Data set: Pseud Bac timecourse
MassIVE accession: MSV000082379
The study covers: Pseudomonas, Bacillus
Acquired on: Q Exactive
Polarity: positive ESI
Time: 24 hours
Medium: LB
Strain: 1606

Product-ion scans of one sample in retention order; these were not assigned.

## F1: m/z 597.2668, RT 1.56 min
597.265;100 533.269;22 510.233;21 462.233;15 464.227;8 382.175;8 465.212;6 138.054;5 579.250;4 381.189;2 473.147;1 492.222;1 285.120;1 334.176;1

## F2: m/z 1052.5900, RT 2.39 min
562.322;100 229.154;19 415.268;15 461.274;11 513.270;10 500.322;8 348.191;6 400.183;2

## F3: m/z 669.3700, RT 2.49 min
229.155;100 212.103;65 230.158;52 540.266;40 441.198;38 441.254;32 213.106;25 440.253;21 651.303;17 167.081;17 184.108;14 440.197;14 195.076;11 338.169;10

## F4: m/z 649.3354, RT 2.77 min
550.232;100 536.247;99 447.204;50 439.194;36 506.273;14 494.311;10 99.927;9 334.122;9 443.759;9 377.106;9 454.254;9 138.133;9 91.909;8 340.306;8

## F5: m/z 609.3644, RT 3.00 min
351.203;100 183.149;89 266.113;42 379.197;37 229.155;34 211.144;23 377.226;19 478.268;18 376.223;8 212.146;7 450.272;7 86.097;6 183.076;6 184.152;5

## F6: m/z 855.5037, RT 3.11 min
360.192;100 263.138;47 298.176;26 496.314;25 197.128;25 169.134;20 397.244;15 296.197;11 379.234;7 199.109;7 478.301;6 372.876;5 395.269;5

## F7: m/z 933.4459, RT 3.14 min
933.446;100 427.192;25 655.319;11 273.117;10 501.245;3 375.433;3 129.022;3 634.461;3 616.791;3

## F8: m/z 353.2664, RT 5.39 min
353.266;100 90.977;13 80.948;10 158.964;4 216.923;4

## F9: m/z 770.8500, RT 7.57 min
226.951;100 158.964;63 90.977;40 362.926;26 430.916;9 294.939;4 296.110;3 249.978;3 559.562;2 88.996;2 88.123;2 77.048;2

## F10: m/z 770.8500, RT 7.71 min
226.952;100 158.964;53 90.977;40 362.926;20 430.914;9 294.938;4

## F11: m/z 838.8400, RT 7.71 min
226.952;100 158.964;45 90.977;30 362.926;25 430.914;20 294.938;5 498.902;2
